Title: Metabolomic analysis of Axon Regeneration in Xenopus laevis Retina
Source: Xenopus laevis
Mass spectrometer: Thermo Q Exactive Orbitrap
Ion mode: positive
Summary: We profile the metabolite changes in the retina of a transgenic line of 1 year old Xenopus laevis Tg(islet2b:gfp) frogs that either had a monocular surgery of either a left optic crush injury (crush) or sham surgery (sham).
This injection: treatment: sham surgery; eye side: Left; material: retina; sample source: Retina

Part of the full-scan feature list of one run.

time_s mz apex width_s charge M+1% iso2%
161 509.286 5.8e5 8 - - -
161 153.138 5.7e5 6 - - -
161 101.107 5.5e5 5 - - -
161 330.314 5.5e5 8 - - -
161 116.107 5.5e5 6 - - -
161 200.237 5.4e5 6 - - -
161 838.534 5.4e5 6 1 65 -
161 272.294 5.3e5 7 - - -
161 478.291 5.3e5 7 - - -
161 497.234 5.2e5 13 - - -
161 376.356 5.1e5 7 - - -
161 330.199 5.1e5 7 - - -
161 362.247 5.0e5 3 - - -
161 786.474 5.0e5 5 - - -
161 155.117 5.0e5 4 - - -
161 144.982 5.0e5 8 - - -
161 752.513 5.0e5 5 - - -
161 328.232 5.0e5 3 - - -
161 127.123 4.9e5 8 - - -
161 308.242 4.8e5 7 - - -
161 581.364 4.8e5 3 - - -
161 541.260 4.7e5 8 - - -
161 374.261 4.6e5 9 - - -
161 192.174 4.5e5 8 - - -
161 302.283 4.5e5 10 - - -
161 204.174 4.5e5 6 - - -
161 336.236 4.5e5 8 - - -
161 195.122 4.5e5 13 - - -
161 719.351 4.5e5 10 - - -
161 527.273 4.4e5 7 - - -
161 310.221 4.4e5 3 - - -
161 97.076 4.4e5 6 - - -
161 483.247 4.3e5 8 - - -
161 428.257 4.3e5 5 - - -
161 115.123 4.0e5 5 - - -
161 114.128 3.9e5 6 - - -
161 796.539 3.9e5 3 - - -
161 280.299 3.9e5 8 - - -
161 625.390 3.8e5 7 - - -
161 303.119 3.8e5 7 - - -
161 608.383 3.8e5 5 - - -
161 589.270 3.7e5 14 - - -
161 372.242 3.7e5 5 - - -
161 387.086 3.6e5 7 - - -
161 334.286 3.6e5 7 - - -
161 652.409 3.5e5 5 - - -
161 255.185 3.4e5 7 - - -
161 270.184 3.3e5 4 - - -
161 286.309 3.3e5 3 - - -
161 615.325 3.3e5 12 - - -
161 481.261 3.3e5 9 - - -
161 273.083 3.2e5 9 - - -
161 633.296 3.1e5 12 - - -
161 210.135 3.1e5 9 - - -
161 230.247 3.0e5 8 - - -
161 729.416 3.0e5 7 - - -
161 251.185 2.9e5 7 - - -
161 334.216 2.9e5 8 - - -
161 190.086 2.8e5 9 - - -
161 209.201 2.8e5 3 - - -
161 296.164 2.7e5 9 - - -
161 526.430 2.7e5 9 - - -
161 91.054 2.7e5 12 - - -
161 342.263 2.6e5 3 - - -
161 400.304 2.6e5 6 - - -
161 221.201 2.6e5 5 - - -
161 482.404 2.6e5 12 - - -
161 525.286 2.5e5 8 - - -
161 696.435 2.5e5 8 - - -
161 294.278 2.4e5 16 - - -
161 214.216 2.4e5 12 - - -
161 314.341 2.4e5 7 - - -
161 713.442 2.3e5 7 - - -
161 129.138 2.2e5 5 - - -
161 358.226 2.1e5 3 - - -
161 193.133 1.9e5 8 - - -
161 740.461 1.9e5 6 - - -
161 512.414 1.9e5 8 - - -
161 197.201 1.9e5 3 - - -
161 378.197 1.9e5 7 - - -
161 262.216 1.9e5 7 - - -
161 119.085 1.8e5 12 - - -
161 394.351 1.8e5 8 - - -
161 195.185 1.7e5 10 - - -
161 229.169 1.6e5 7 - - -
161 234.221 1.5e5 10 - - -
164 200.054 1.4e6 5 - - -
164 236.150 5.2e5 3 - - -
164 71.082 4.7e5 3 - - -
164 195.098 3.9e5 4 - - -
164 228.231 3.9e5 3 - - -
164 612.366 2.9e5 9 - - -
164 207.185 2.9e5 5 - - -
164 138.042 2.8e5 9 - - -
164 254.153 1.9e5 10 - - -
164 173.078 1.7e5 5 - - -
164 250.200 1.6e5 8 - - -
164 87.705 1.5e5 3 - - -
165 227.153 6.3e5 4 - - -
165 166.072 5.6e5 6 - - -
165 183.185 3.5e5 4 - - -
165 169.169 3.1e5 4 - - -
165 124.087 3.0e5 3 - - -
165 87.706 2.3e5 8 - - -
165 87.704 1.9e5 5 - - -
165 87.707 1.4e5 3 - - -
177 87.704 1.5e5 7 - - -
177 87.704 1.4e5 7 - - -
177 789.328 1.4e5 7 - - -
177 87.699 1.2e5 7 - - -
178 190.159 1.3e6 4 - - -
178 366.291 1.3e6 4 1 31 34
178 312.361 1.3e6 5 1 24 -
178 321.130 1.3e6 5 - - -
178 204.174 1.3e6 4 - - -
178 414.335 1.3e6 5 - - -
178 272.258 1.3e6 5 - - -
178 664.461 1.2e6 4 1 31 -
178 213.196 1.2e6 5 - - -
178 81.045 1.2e6 5 - - -
178 123.079 1.2e6 5 - - -
178 337.145 1.2e6 5 - - -
178 566.344 1.2e6 4 1 22 32
178 127.123 1.2e6 5 - - -
178 374.340 1.2e6 5 - - -
178 254.153 1.2e6 4 - - -
178 210.135 1.1e6 5 - - -
178 229.169 1.1e6 5 - - -
178 153.138 1.1e6 5 - - -
178 213.138 1.1e6 5 - - -
178 270.184 1.1e6 5 - - -
178 599.388 1.1e6 5 1 40 -
178 393.208 1.1e6 4 - - -
178 195.122 1.1e6 5 - - -
178 207.185 1.0e6 4 - - -
178 610.370 1.0e6 5 1 34 -
178 597.338 1.0e6 5 1 33 -
178 453.208 1.0e6 6 - - -
178 69.045 9.9e5 5 - - -
178 553.312 9.8e5 6 - - -
178 197.201 9.8e5 6 - - -
178 493.312 9.7e5 5 - - -
178 254.189 9.6e5 5 - - -
178 654.396 9.5e5 5 1 9 27
178 708.487 9.5e5 4 1 53 -
178 282.190 9.4e5 5 - - -
178 155.154 9.4e5 4 - - -
178 564.357 9.2e5 4 1 25 -
178 91.054 9.2e5 5 - - -
178 180.059 8.9e5 5 - - -
178 155.117 8.9e5 5 - - -
178 328.232 8.8e5 5 - - -
178 342.336 8.4e5 7 - - -
178 240.180 8.4e5 5 - - -
178 330.314 8.3e5 4 - - -
178 437.234 8.2e5 5 - - -
178 119.118 8.1e5 7 - - -
178 635.365 8.1e5 5 1 39 -
178 308.242 8.1e5 5 - - -
178 631.299 8.0e5 7 - - -
178 208.169 8.0e5 4 - - -
178 316.320 8.0e5 5 - - -
178 331.208 8.0e5 7 - - -
178 106.065 7.9e5 7 - - -
178 641.364 7.9e5 5 - - -
178 193.133 7.9e5 5 - - -
178 497.234 7.8e5 7 - - -
178 271.180 7.8e5 6 - - -
178 203.154 7.6e5 6 - - -
178 133.076 7.6e5 6 - - -
178 302.283 7.6e5 5 - - -
178 230.247 7.6e5 5 - - -
178 272.294 7.5e5 5 - - -
178 698.422 7.4e5 4 1 49 -
178 114.128 7.4e5 6 - - -
178 251.185 7.4e5 5 - - -
178 252.174 7.4e5 7 - - -
178 87.092 7.4e5 4 - - -
178 71.082 7.2e5 4 - - -
178 587.273 7.2e5 4 - - -
178 199.180 7.2e5 4 - - -
178 236.200 7.1e5 6 - - -
178 203.175 7.1e5 5 - - -
178 155.144 7.0e5 7 - - -
178 334.286 7.0e5 6 - - -
178 388.392 6.8e5 7 - - -
178 132.003 6.8e5 5 - - -
178 449.286 6.7e5 5 - - -
178 685.390 6.7e5 5 - - -
178 522.318 6.6e5 5 - - -
178 255.156 6.6e5 7 - - -
178 675.325 6.6e5 7 - - -
178 268.211 6.5e5 4 - - -
178 314.340 6.4e5 4 - - -
178 537.338 6.4e5 5 - - -
178 371.091 6.3e5 5 - - -
178 444.330 6.3e5 4 - - -
178 252.143 6.2e5 7 - - -
178 388.240 6.2e5 5 - - -
178 752.513 6.2e5 4 1 62 -
178 608.383 6.2e5 5 - - -
178 242.117 6.1e5 4 - - -
178 272.185 6.1e5 5 - - -
178 193.169 6.1e5 6 - - -
178 215.154 6.0e5 6 - - -
178 239.148 6.0e5 5 - - -
178 340.393 5.9e5 5 - - -
178 402.357 5.8e5 6 - - -
178 224.143 5.8e5 5 - - -
178 158.154 5.8e5 5 - - -
178 234.185 5.7e5 6 - - -
178 190.086 5.7e5 7 - - -
178 254.283 5.7e5 8 - - -
178 378.197 5.7e5 7 - - -
178 97.076 5.7e5 5 - - -
178 240.174 5.6e5 6 - - -
178 247.180 5.6e5 5 - - -
178 428.372 5.6e5 5 - - -
178 200.237 5.6e5 7 - - -
178 179.154 5.6e5 6 - - -
178 483.247 5.5e5 6 - - -
178 232.205 5.5e5 6 - - -
178 836.520 5.5e5 4 1 72 -
178 362.304 5.5e5 5 - - -
178 387.086 5.5e5 6 - - -
178 148.096 5.4e5 5 - - -
178 376.356 5.3e5 6 - - -
178 141.102 5.3e5 6 - - -
178 244.226 5.2e5 6 - - -
178 541.260 5.2e5 5 - - -
178 729.417 5.2e5 5 - - -
178 181.169 5.1e5 5 - - -
178 303.119 5.1e5 7 - - -
178 176.143 5.1e5 7 - - -
178 257.164 5.0e5 5 - - -
178 250.201 5.0e5 5 - - -
178 340.320 4.9e5 5 - - -
178 111.055 4.7e5 5 - - -
178 478.292 4.6e5 6 - - -
178 581.364 4.5e5 6 - - -
178 264.231 4.5e5 6 - - -
178 244.263 4.5e5 5 - - -
178 101.108 4.4e5 5 - - -
178 273.084 4.4e5 5 - - -
178 205.169 4.4e5 5 - - -
178 165.138 4.4e5 7 - - -
178 225.195 4.2e5 4 - - -
178 209.201 4.2e5 4 - - -
178 625.390 4.2e5 6 - - -
178 405.052 4.2e5 6 - - -
178 481.260 4.2e5 5 - - -
178 786.474 4.2e5 6 - - -
178 255.185 4.1e5 7 - - -
178 189.138 4.0e5 6 - - -
178 652.409 4.0e5 5 - - -
178 188.164 4.0e5 9 - - -
178 115.123 4.0e5 4 - - -
178 248.200 4.0e5 3 - - -
178 356.278 4.0e5 6 - - -
178 571.299 3.8e5 6 - - -
178 296.242 3.8e5 5 - - -
178 368.351 3.7e5 4 - - -
178 742.448 3.7e5 6 - - -
178 378.241 3.7e5 5 - - -
178 460.268 3.6e5 5 - - -
178 878.567 3.5e5 4 1 77 -
178 796.539 3.5e5 5 - - -
178 221.201 3.4e5 6 - - -
178 276.231 3.4e5 6 - - -
178 328.320 3.4e5 4 - - -
178 495.089 3.3e5 7 - - -
178 393.284 3.3e5 6 - - -
178 372.258 3.2e5 6 - - -
178 525.287 3.2e5 7 - - -
178 296.163 3.1e5 7 - - -
178 472.362 3.1e5 5 - - -
178 359.221 3.0e5 4 - - -
178 302.110 3.0e5 5 - - -
178 276.268 2.9e5 6 - - -
178 219.185 2.9e5 7 - - -
178 838.536 2.9e5 6 - - -
178 474.290 2.9e5 5 - - -
178 121.016 2.8e5 6 - - -
178 334.273 2.8e5 7 - - -
178 81.988 2.8e5 7 - - -
178 526.430 2.7e5 6 - - -
178 713.443 2.7e5 9 - - -
178 516.388 2.7e5 7 - - -
178 310.221 2.7e5 4 - - -
178 327.133 2.6e5 5 - - -
178 374.261 2.6e5 7 - - -
178 362.247 2.4e5 7 - - -
178 243.148 2.4e5 6 - - -
178 499.221 2.4e5 4 - - -
178 696.435 2.3e5 7 - - -
178 249.195 2.3e5 6 - - -
178 94.065 2.3e5 4 - - -
178 262.216 2.3e5 4 - - -
178 434.265 2.3e5 4 - - -
184 167.154 1.3e6 3 1 8 -
184 88.112 1.3e6 3 - - -
184 79.990 1.3e6 4 - - -
184 282.315 1.1e6 3 - - -
184 105.110 7.3e5 3 - - -
184 217.104 4.7e5 4 - - -
184 305.156 4.6e5 3 - - -
184 261.130 4.6e5 3 - - -
184 118.086 3.9e5 5 - - -
184 273.166 3.6e5 3 - - -
184 296.294 3.0e5 3 - - -
184 349.182 2.7e5 4 - - -
184 87.100 2.6e5 7 - - -
184 365.156 2.3e5 5 - - -
184 597.338 2.3e5 7 - - -
184 277.113 2.3e5 3 - - -
184 270.315 2.1e5 3 - - -
184 641.364 1.9e5 6 - - -
184 493.312 1.9e5 3 - - -
184 414.335 1.8e5 3 - - -
184 553.312 1.7e5 3 - - -
184 127.123 1.6e5 4 - - -
184 330.314 1.3e5 5 - - -
185 344.227 1.3e6 4 1 17 31
185 476.305 1.2e6 4 1 22 -
185 300.201 1.2e6 4 1 17 -
185 620.435 1.1e6 4 1 28 -
185 432.279 1.1e6 4 1 19 -
185 346.309 1.1e6 4 1 30 -
185 199.180 1.1e6 4 1 10 -
185 353.144 1.1e6 4 1 28 -
185 576.409 1.1e6 4 1 27 -
185 314.304 1.1e6 4 1 25 -
185 228.268 1.1e6 4 1 17 -
185 337.239 1.0e6 4 - - -
185 139.123 9.9e5 4 - - -
185 154.072 9.7e5 4 - - -
185 313.320 9.3e5 4 1 14 -
185 520.331 9.0e5 4 - - -
185 664.461 8.9e5 4 1 38 -
185 285.289 8.9e5 4 - - -
185 102.128 8.7e5 4 - - -
185 834.598 8.6e5 4 1 51 23
185 532.383 8.5e5 4 1 21 -
185 326.377 8.4e5 4 1 25 -
185 324.150 8.4e5 4 1 22 -
185 271.274 8.2e5 4 1 19 -
185 208.169 8.1e5 4 1 17 -
185 183.185 8.1e5 4 - - -
185 243.148 8.0e5 4 - - -
185 352.181 7.9e5 4 1 26 -
185 178.072 7.8e5 4 - - -
185 299.305 7.7e5 4 1 21 -
185 241.169 7.7e5 4 1 14 -
185 316.211 7.1e5 4 1 31 -
185 268.169 6.9e5 4 1 17 -
185 360.237 6.9e5 4 - - -
185 263.088 6.8e5 3 1 17 -
185 189.138 6.8e5 4 - - -
185 209.164 6.7e5 4 - - -
185 318.278 6.2e5 4 1 25 -
185 286.309 6.1e5 4 - - -
185 348.325 5.8e5 4 - - -
185 81.045 5.7e5 4 - - -
185 258.278 5.5e5 4 - - -
185 308.242 5.5e5 4 - - -
185 195.149 5.5e5 4 - - -
185 181.169 5.5e5 4 - - -
185 564.357 5.5e5 4 1 25 -
185 804.551 5.4e5 4 1 58 -
185 178.159 5.3e5 4 - - -
185 124.087 5.3e5 4 - - -
185 123.079 5.2e5 4 - - -
185 111.092 5.1e5 4 - - -
185 95.061 5.1e5 4 - - -
185 366.291 5.0e5 4 1 21 18
185 708.487 5.0e5 4 1 52 -
185 488.357 4.8e5 4 1 44 -
185 240.180 4.8e5 4 - - -
185 228.138 4.7e5 4 - - -
185 608.383 4.7e5 4 1 15 -
185 87.092 4.6e5 4 - - -
185 179.154 4.6e5 4 - - -
185 228.101 4.5e5 4 - - -
185 184.171 4.5e5 4 - - -
185 218.190 4.5e5 4 - - -
185 153.138 4.5e5 4 - - -
185 610.370 4.4e5 4 1 37 31
185 190.159 4.4e5 4 - - -
185 195.185 4.4e5 4 - - -
185 285.327 4.3e5 3 1 18 -
185 599.388 4.2e5 4 - - -
185 212.148 4.2e5 4 - - -
185 205.079 4.1e5 4 - - -
185 270.184 4.1e5 4 - - -
185 242.153 4.1e5 4 1 28 -
185 203.154 4.1e5 4 - - -
185 242.283 4.0e5 4 - - -
185 97.076 4.0e5 4 - - -
185 635.365 4.0e5 4 1 42 -
185 220.205 3.9e5 4 - - -
